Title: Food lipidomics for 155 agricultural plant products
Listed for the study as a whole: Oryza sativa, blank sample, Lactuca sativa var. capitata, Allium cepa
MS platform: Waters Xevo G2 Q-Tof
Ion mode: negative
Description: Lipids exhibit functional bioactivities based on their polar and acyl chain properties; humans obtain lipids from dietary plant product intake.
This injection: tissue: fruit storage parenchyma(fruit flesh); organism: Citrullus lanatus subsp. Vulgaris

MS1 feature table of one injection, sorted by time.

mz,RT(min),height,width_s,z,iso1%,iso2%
257.8224,4.81,2.8e2,1,-,-,-
851.6269,4.81,3.8e2,4,-,-,-
671.4660,4.81,3.6e2,3,-,-,-
160.8427,4.81,2.8e2,2,-,-,-
872.5850,4.81,2.5e2,3,-,-,-
669.4532,4.81,2.4e2,1,-,-,-
806.5750,4.81,1.8e2,4,-,-,-
199.8057,4.82,3.9e2,7,-,-,-
221.8457,4.82,2.9e2,7,-,-,-
852.6238,4.82,4.2e2,3,-,-,-
814.6597,4.82,3.0e2,2,-,-,-
769.5647,4.82,2.0e2,2,-,-,-
848.5932,4.83,4.7e2,2,-,-,-
255.8247,4.83,2.0e2,2,-,-,-
823.5526,4.83,1.9e2,2,-,-,-
840.5769,4.84,3.6e2,2,-,-,-
853.6243,4.84,3.0e2,3,-,-,-
320.7189,4.84,2.3e2,3,-,-,-
257.8158,4.84,2.2e2,1,-,-,-
106.0391,4.84,2.0e2,1,-,-,-
974.6292,4.84,2.9e2,1,-,-,-
137.0101,4.84,2.2e2,12,-,-,-
912.6123,4.84,1.9e2,4,-,-,-
815.6542,4.84,1.9e2,4,-,-,-
856.6101,4.84,1.7e2,1,-,-,-
869.6106,4.84,1.6e2,4,-,-,-
878.6519,4.85,4.5e2,3,-,-,-
807.5785,4.85,1.6e2,2,-,-,-
741.5492,4.85,4.5e2,2,-,-,-
800.5809,4.85,2.9e2,2,-,-,-
897.5906,4.85,1.5e2,2,-,-,-
134.0364,4.85,2.9e2,2,-,-,-
768.5481,4.85,2.4e2,2,-,-,-
121.0371,4.85,1.5e2,3,-,-,-
158.9770,4.86,4.7e2,3,-,-,-
669.4492,4.86,2.4e2,2,-,-,-
107.0250,4.86,1.6e2,6,-,-,-
742.5338,4.87,3.3e2,5,-,-,-
148.0539,4.87,2.4e2,3,-,-,-
199.8047,4.87,4.9e2,3,-,-,-
816.5871,4.87,4.2e2,6,-,-,-
716.5152,4.87,2.7e2,2,-,-,-
806.5839,4.87,2.0e2,5,-,-,-
123.0555,4.87,1.7e2,3,-,-,-
142.8833,4.88,2.5e2,4,-,-,-
882.5339,4.88,2.4e2,2,-,-,-
849.5870,4.88,2.2e2,3,-,-,-
844.4922,4.88,1.6e2,1,-,-,-
201.8002,4.88,2.7e2,2,-,-,-
808.5598,4.88,2.2e2,2,-,-,-
843.5573,4.88,1.9e2,3,-,-,-
1490.1233,4.88,1.6e2,5,1,117,-
842.5288,4.90,4.5e2,4,1,83,-
776.6272,4.90,2.4e2,3,-,-,-
138.0199,4.90,2.1e2,6,-,-,-
130.0404,4.90,2.1e2,4,-,-,-
812.5558,4.91,4.6e2,3,-,-,-
830.5018,4.91,1.8e2,5,-,-,-
805.5875,4.92,3.3e2,4,-,-,-
747.5518,4.92,2.3e2,3,-,-,-
100.9345,4.93,5.1e2,7,-,-,-
829.5340,4.93,3.9e2,5,-,-,-
847.5875,4.93,2.2e2,4,-,-,-
1532.1808,4.93,1.9e2,4,-,-,-
871.6361,4.93,1.9e2,3,-,-,-
669.4453,4.93,1.7e2,4,-,-,-
299.2074,4.94,2.6e2,5,-,-,-
1533.1646,4.95,2.7e2,4,-,-,-
772.5855,4.95,2.4e2,7,-,-,-
820.5437,4.96,3.8e2,2,-,-,-
946.5943,4.96,2.7e2,5,-,-,-
106.0419,4.96,2.2e2,5,-,-,-
840.5757,4.97,3.9e2,4,-,-,-
1534.2108,4.97,3.6e2,3,-,-,-
261.8911,4.97,2.2e2,4,-,-,-
121.0428,4.98,3.3e2,2,-,-,-
890.5821,4.98,2.1e2,2,-,-,-
816.5798,4.98,5.4e2,2,-,-,-
814.5714,4.98,4.1e2,3,-,-,-
829.5525,4.98,2.8e2,2,-,-,-
770.5727,4.99,4.4e2,4,1,56,-
158.9752,4.99,4.2e2,4,-,-,-
137.0037,5.00,5.4e2,2,-,-,-
828.5725,5.00,3.2e2,3,-,-,-
907.5472,5.00,1.6e2,3,-,-,-
859.6100,5.00,1.6e2,3,-,-,-
825.5907,5.00,3.6e2,2,-,-,-
875.6195,5.00,2.5e2,3,-,-,-
980.5447,5.00,2.3e2,3,-,-,-
851.6050,5.00,4.8e2,3,-,-,-
169.0484,5.00,2.6e2,3,-,-,-
123.0620,5.01,1.7e2,2,-,-,-
812.5859,5.02,4.6e2,4,-,-,-
817.5748,5.02,3.0e2,4,-,-,-
826.5646,5.02,2.7e2,5,-,-,-
123.0530,5.02,2.7e2,2,-,-,-
767.5625,5.02,1.9e2,2,-,-,-
121.0448,5.02,1.7e2,2,-,-,-
122.0355,5.02,1.6e2,2,-,-,-
976.4643,5.02,1.5e2,3,-,-,-
255.8220,5.03,2.1e2,5,-,-,-
900.5996,5.03,4.5e2,7,-,-,-
671.4709,5.03,4.4e2,2,-,-,-
803.5936,5.03,2.7e2,4,-,-,-
890.5740,5.03,1.8e2,3,-,-,-
876.6360,5.03,1.8e2,3,-,-,-
875.6603,5.04,5.1e2,5,-,-,-
831.5970,5.04,3.8e2,3,-,-,-
134.0350,5.04,2.6e2,2,-,-,-
322.7121,5.04,2.4e2,4,-,-,-
820.5584,5.04,3.8e2,2,1,71,-
219.8448,5.04,3.5e2,5,-,-,-
803.5752,5.04,3.4e2,3,-,-,-
144.8812,5.04,3.3e2,7,-,-,-
814.5655,5.04,2.9e2,1,-,-,-
693.4532,5.04,2.3e2,2,-,-,-
793.5561,5.05,2.2e2,3,-,-,-
982.5403,5.05,2.0e2,1,-,-,-
885.5839,5.05,2.1e2,2,-,-,-
806.5820,5.05,1.9e2,4,-,-,-
818.5880,5.06,2.0e2,2,-,-,-
805.5873,5.06,1.9e2,5,-,-,-
840.5896,5.06,1.9e2,2,-,-,-
257.8184,5.06,3.8e2,1,-,-,-
137.0113,5.06,2.5e2,2,-,-,-
891.6476,5.06,4.6e2,3,-,-,-
106.0387,5.06,2.3e2,2,-,-,-
828.6589,5.07,3.0e2,3,1,76,-
820.5725,5.07,2.4e2,4,-,-,-
886.5857,5.07,1.9e2,2,-,-,-
867.6227,5.07,1.8e2,3,-,-,-
261.8860,5.07,1.7e2,1,-,-,-
875.6782,5.07,3.9e2,3,-,-,-
876.6067,5.07,2.7e2,2,-,-,-
824.5685,5.08,3.3e2,2,1,65,-
871.6266,5.08,2.2e2,6,-,-,-
125.0345,5.08,1.9e2,3,-,-,-
137.0298,5.08,1.6e2,1,-,-,-
814.5713,5.09,2.9e2,2,-,-,-
187.9453,5.09,1.8e2,2,-,-,-
858.6223,5.09,4.2e2,6,1,33,-
840.5712,5.09,1.9e2,2,-,-,-
697.4723,5.09,1.6e2,2,-,-,-
136.0515,5.10,2.8e2,2,-,-,-
848.6138,5.10,2.1e2,4,-,-,-
130.0419,5.10,1.6e2,3,-,-,-
805.5686,5.10,3.3e2,2,-,-,-
772.5752,5.10,2.5e2,2,-,-,-
856.5395,5.10,2.2e2,2,-,-,-
171.0694,5.10,1.5e2,2,-,-,-
695.4643,5.11,2.3e2,3,-,-,-
826.5513,5.11,1.7e2,3,-,-,-
824.5806,5.11,4.2e2,5,1,42,-
127.0517,5.11,2.7e2,3,-,-,-
669.4417,5.11,3.5e2,5,-,-,-
142.8817,5.11,3.0e2,3,-,-,-
900.6080,5.12,3.4e2,3,-,-,-
805.5914,5.12,2.2e2,2,-,-,-
299.1974,5.12,3.3e2,2,-,-,-
106.0410,5.12,2.5e2,3,-,-,-
884.5843,5.13,2.4e2,2,-,-,-
123.0542,5.13,2.2e2,1,-,-,-
868.6159,5.13,1.5e2,2,-,-,-
846.5915,5.14,5.5e2,3,-,-,-
255.8234,5.14,2.7e2,3,-,-,-
148.0476,5.14,1.9e2,1,-,-,-
804.5745,5.15,5.3e2,8,-,-,-
221.8448,5.15,3.1e2,3,-,-,-
146.9653,5.15,2.0e2,8,-,-,-
318.7182,5.15,1.7e2,3,-,-,-
144.8843,5.16,3.4e2,2,-,-,-
611.5743,5.16,2.8e2,4,-,-,-
601.5359,5.16,2.5e2,3,-,-,-
814.5625,5.16,1.6e2,3,-,-,-
723.5472,5.16,2.3e2,2,-,-,-
802.5622,5.16,2.3e2,2,-,-,-
137.0370,5.17,1.5e2,2,-,-,-
257.8235,5.17,2.8e2,2,-,-,-
601.5203,5.17,2.0e2,4,-,-,-
199.8062,5.17,4.5e2,6,-,-,-
257.8235,5.18,2.8e2,2,-,-,-
820.5674,5.18,2.1e2,2,-,-,-
106.0427,5.18,2.6e2,2,-,-,-
825.5820,5.18,2.0e2,4,-,-,-
802.6278,5.18,2.0e2,3,-,-,-
148.0529,5.19,1.9e2,2,-,-,-
261.8950,5.19,1.6e2,2,-,-,-
144.8774,5.19,4.4e2,3,-,-,-
299.2031,5.19,2.0e2,3,-,-,-
859.6464,5.19,1.6e2,2,-,-,-
223.8408,5.20,1.8e2,2,-,-,-
814.5473,5.20,2.0e2,3,-,-,-
134.0398,5.21,1.8e2,3,-,-,-
843.5971,5.21,4.0e2,2,-,-,-
821.5767,5.21,3.8e2,2,-,-,-
157.0550,5.21,1.7e2,2,-,-,-
669.4511,5.21,1.7e2,3,-,-,-
297.8708,5.21,1.6e2,3,-,-,-
820.5556,5.22,2.5e2,2,-,-,-
121.0385,5.22,2.3e2,2,-,-,-
255.8202,5.22,4.2e2,2,-,-,-
320.7175,5.22,4.2e2,3,-,-,-
395.3936,5.22,2.8e2,3,-,-,-
148.0541,5.22,2.3e2,2,-,-,-
221.8416,5.24,4.1e2,6,-,-,-
843.5744,5.24,2.5e2,3,-,-,-
846.6321,5.24,1.6e2,3,-,-,-
199.8040,5.24,5.1e2,3,-,-,-
162.8397,5.24,3.7e2,2,-,-,-
937.5225,5.24,2.3e2,3,-,-,-
854.6015,5.25,1.9e2,2,-,-,-
831.6090,5.25,1.9e2,5,-,-,-
137.0369,5.25,1.8e2,6,-,-,-
816.5844,5.25,1.6e2,3,-,-,-
123.0553,5.25,2.9e2,4,-,-,-
107.0237,5.25,2.3e2,3,-,-,-
945.6247,5.25,2.2e2,5,-,-,-
257.8180,5.25,2.1e2,3,-,-,-
144.8800,5.26,3.0e2,3,-,-,-
1020.5405,5.26,2.9e2,2,-,-,-
106.0424,5.26,1.6e2,3,-,-,-
144.8845,5.26,3.1e2,3,-,-,-
830.5910,5.26,4.9e2,4,-,-,-
868.6119,5.26,3.4e2,5,-,-,-
822.5864,5.26,2.6e2,2,-,-,-
902.6992,5.26,2.1e2,5,-,-,-
929.6958,5.26,2.0e2,4,-,-,-
963.6408,5.28,4.0e2,3,-,-,-
937.5360,5.28,3.2e2,3,-,-,-
882.6679,5.28,2.4e2,3,-,-,-
938.5139,5.29,4.1e2,2,-,-,-
1024.5287,5.29,3.1e2,5,1,62,-
1003.5278,5.29,2.3e2,2,-,-,-
932.7048,5.29,2.3e2,4,-,-,-
299.1995,5.29,2.2e2,4,-,-,-
929.6770,5.29,2.0e2,3,-,-,-
918.6991,5.29,2.0e2,5,-,-,-
797.5814,5.29,1.8e2,3,-,-,-
969.5410,5.30,3.3e2,3,-,-,-
828.5751,5.30,2.4e2,3,-,-,-
891.6783,5.30,3.0e2,3,-,-,-
693.4523,5.30,2.8e2,3,-,-,-
938.6069,5.30,2.5e2,4,-,-,-
669.4471,5.30,2.3e2,5,-,-,-
769.5868,5.30,1.9e2,6,-,-,-
844.6782,5.31,4.8e2,4,-,-,-
432.6228,5.31,1.5e2,3,-,-,-
947.6710,5.32,1.6e2,5,-,-,-
822.5725,5.33,2.4e2,7,-,-,-
770.5852,5.33,1.9e2,3,-,-,-
1002.6597,5.33,4.0e2,3,-,-,-
322.7168,5.33,3.1e2,2,-,-,-
937.6140,5.33,2.0e2,3,-,-,-
882.6471,5.33,1.7e2,3,-,-,-
805.5899,5.33,2.1e2,3,-,-,-
843.5925,5.34,3.8e2,3,-,-,-
870.6014,5.34,2.9e2,3,-,-,-
320.7201,5.35,2.8e2,4,-,-,-
299.2063,5.35,2.7e2,3,-,-,-
146.9672,5.35,2.2e2,2,-,-,-
219.8467,5.36,4.9e2,7,-,-,-
816.5927,5.36,2.3e2,3,-,-,-
849.6073,5.36,1.9e2,5,-,-,-
137.0297,5.36,3.0e2,1,-,-,-
182.8360,5.36,2.0e2,3,-,-,-
107.0256,5.36,5.1e2,2,-,-,-
134.0337,5.36,5.1e2,2,-,-,-
148.0524,5.36,3.0e2,4,-,-,-
106.0397,5.36,2.4e2,5,-,-,-
831.6087,5.36,2.4e2,2,-,-,-
821.5654,5.36,2.2e2,1,-,-,-
804.5687,5.36,2.1e2,3,-,-,-
144.8806,5.37,4.6e2,2,-,-,-
142.8823,5.37,3.2e2,8,-,-,-
717.6016,5.38,1.8e2,2,-,-,-
221.8434,5.39,3.0e2,3,-,-,-
671.4611,5.39,5.1e2,3,-,-,-
137.0054,5.39,2.3e2,2,-,-,-
870.5517,5.39,1.9e2,2,-,-,-
110.0393,5.39,1.6e2,2,-,-,-
670.4550,5.39,1.6e2,3,-,-,-
144.8829,5.40,3.1e2,7,-,-,-
320.7137,5.40,2.6e2,2,-,-,-
299.2022,5.40,3.5e2,2,-,-,-
697.4724,5.40,1.5e2,3,-,-,-
774.5880,5.41,5.0e2,3,-,-,-
322.7132,5.41,2.8e2,5,-,-,-
127.0514,5.41,1.9e2,3,-,-,-
324.7084,5.41,1.8e2,3,-,-,-
816.5768,5.41,1.7e2,2,-,-,-
832.6041,5.41,5.3e2,8,1,73,-
835.5828,5.41,3.2e2,2,-,-,-
872.6998,5.41,1.5e2,3,-,-,-
840.5860,5.41,3.0e2,4,-,-,-
880.6601,5.41,2.0e2,2,-,-,-
243.9002,5.42,2.2e2,4,-,-,-
774.6054,5.42,2.1e2,4,-,-,-
320.7222,5.42,4.0e2,2,-,-,-
221.8404,5.42,3.5e2,3,-,-,-
257.8234,5.42,3.4e2,2,-,-,-
259.8149,5.42,2.2e2,1,-,-,-
137.0075,5.43,2.9e2,2,-,-,-
695.4673,5.43,2.1e2,3,-,-,-
136.0498,5.43,1.6e2,3,-,-,-
821.5622,5.43,1.5e2,3,-,-,-
219.8437,5.44,5.3e2,3,-,-,-
729.6073,5.44,5.0e2,2,-,-,-
844.6067,5.44,4.0e2,4,-,-,-
199.8034,5.44,3.9e2,7,-,-,-
857.5826,5.44,3.5e2,1,-,-,-
890.6705,5.44,3.1e2,2,-,-,-
134.0367,5.44,2.3e2,3,-,-,-
106.0363,5.44,1.7e2,3,-,-,-
826.5661,5.44,1.6e2,5,-,-,-
106.0429,5.44,2.0e2,3,-,-,-
669.4557,5.44,1.8e2,3,-,-,-
857.5586,5.44,1.8e2,2,-,-,-
144.8842,5.44,1.7e2,2,-,-,-
144.8806,5.45,3.5e2,4,-,-,-
845.5816,5.45,3.3e2,1,-,-,-
666.6180,5.45,3.1e2,2,-,-,-
830.6058,5.45,2.1e2,2,-,-,-
891.6967,5.45,1.5e2,2,-,-,-
162.8383,5.45,3.3e2,1,-,-,-
702.5752,5.45,2.3e2,3,-,-,-
831.5945,5.45,1.8e2,2,-,-,-
121.0409,5.46,3.0e2,4,-,-,-
816.5530,5.46,2.3e2,2,-,-,-
136.0526,5.46,1.8e2,2,-,-,-
774.5843,5.46,1.7e2,2,-,-,-
159.9777,5.46,1.6e2,4,-,-,-
872.6726,5.46,2.9e2,2,-,-,-
160.8387,5.46,1.7e2,2,-,-,-
796.5932,5.46,2.5e2,3,-,-,-
150.0668,5.46,2.4e2,2,-,-,-
975.7156,5.46,1.7e2,3,-,-,-
142.8850,5.47,5.4e2,2,-,-,-
219.8530,5.47,3.2e2,1,-,-,-
182.8414,5.47,2.0e2,3,-,-,-
860.6286,5.48,5.1e2,2,-,-,-
124.0524,5.48,2.8e2,1,-,-,-
695.4693,5.48,2.7e2,4,-,-,-
130.0437,5.48,1.9e2,2,-,-,-
870.6625,5.49,4.4e2,3,-,-,-
299.1947,5.49,3.7e2,5,-,-,-
107.0253,5.49,2.9e2,1,-,-,-
816.5668,5.49,2.1e2,2,-,-,-
953.5715,5.49,1.6e2,2,-,-,-
859.6085,5.49,4.9e2,1,-,-,-
322.7190,5.49,2.3e2,2,-,-,-
146.9685,5.49,1.6e2,4,-,-,-
974.7182,5.49,1.7e2,5,-,-,-
106.0390,5.50,1.9e2,3,-,-,-
127.0489,5.50,1.6e2,3,-,-,-
810.6166,5.50,3.6e2,2,-,-,-
121.0426,5.50,3.4e2,2,-,-,-
199.8049,5.51,5.1e2,4,-,-,-
158.9789,5.51,3.9e2,2,-,-,-
162.8396,5.52,3.7e2,1,-,-,-
858.6220,5.52,3.3e2,2,-,-,-
880.6532,5.52,2.4e2,3,-,-,-
144.8836,5.52,4.6e2,3,-,-,-
255.8250,5.52,4.0e2,2,-,-,-
669.4549,5.52,3.7e2,4,-,-,-
299.2057,5.52,3.4e2,3,-,-,-
970.6949,5.52,2.7e2,1,-,-,-
671.4678,5.52,2.2e2,2,-,-,-
1017.6734,5.53,2.2e2,3,1,30,-
859.5921,5.53,1.8e2,3,-,-,-
257.8201,5.53,4.9e2,3,-,-,-
810.6029,5.53,3.2e2,3,-,-,-
895.6731,5.54,4.8e2,3,-,-,-
879.6433,5.54,3.4e2,3,-,-,-
856.6893,5.54,5.3e2,6,1,52,-
1016.6618,5.54,3.6e2,2,-,-,-
804.5823,5.54,3.6e2,1,-,-,-
860.6404,5.54,3.1e2,1,-,-,-
904.6986,5.54,4.9e2,3,-,-,-
123.0560,5.54,2.2e2,5,-,-,-
921.6753,5.54,2.0e2,2,-,-,-
130.0418,5.54,1.9e2,1,-,-,-
121.0423,5.55,3.3e2,1,-,-,-
142.8827,5.55,2.4e2,6,-,-,-
671.4578,5.55,3.3e2,2,-,-,-
832.6149,5.55,3.1e2,6,-,-,-
137.0082,5.55,2.5e2,1,-,-,-
136.0538,5.55,1.6e2,2,-,-,-
146.9634,5.56,2.3e2,3,-,-,-
106.0414,5.56,1.9e2,2,-,-,-
219.8468,5.57,5.5e2,3,-,-,-
844.6020,5.57,3.2e2,3,-,-,-
148.0532,5.57,2.7e2,2,-,-,-
696.4660,5.57,1.6e2,3,-,-,-
129.0216,5.58,2.1e2,2,-,-,-
841.6112,5.58,2.0e2,3,-,-,-
771.6101,5.58,2.6e2,3,-,-,-
804.5690,5.58,2.0e2,3,-,-,-
671.4741,5.58,4.3e2,3,-,-,-
257.8252,5.58,3.5e2,1,-,-,-
695.4692,5.59,3.0e2,1,-,-,-
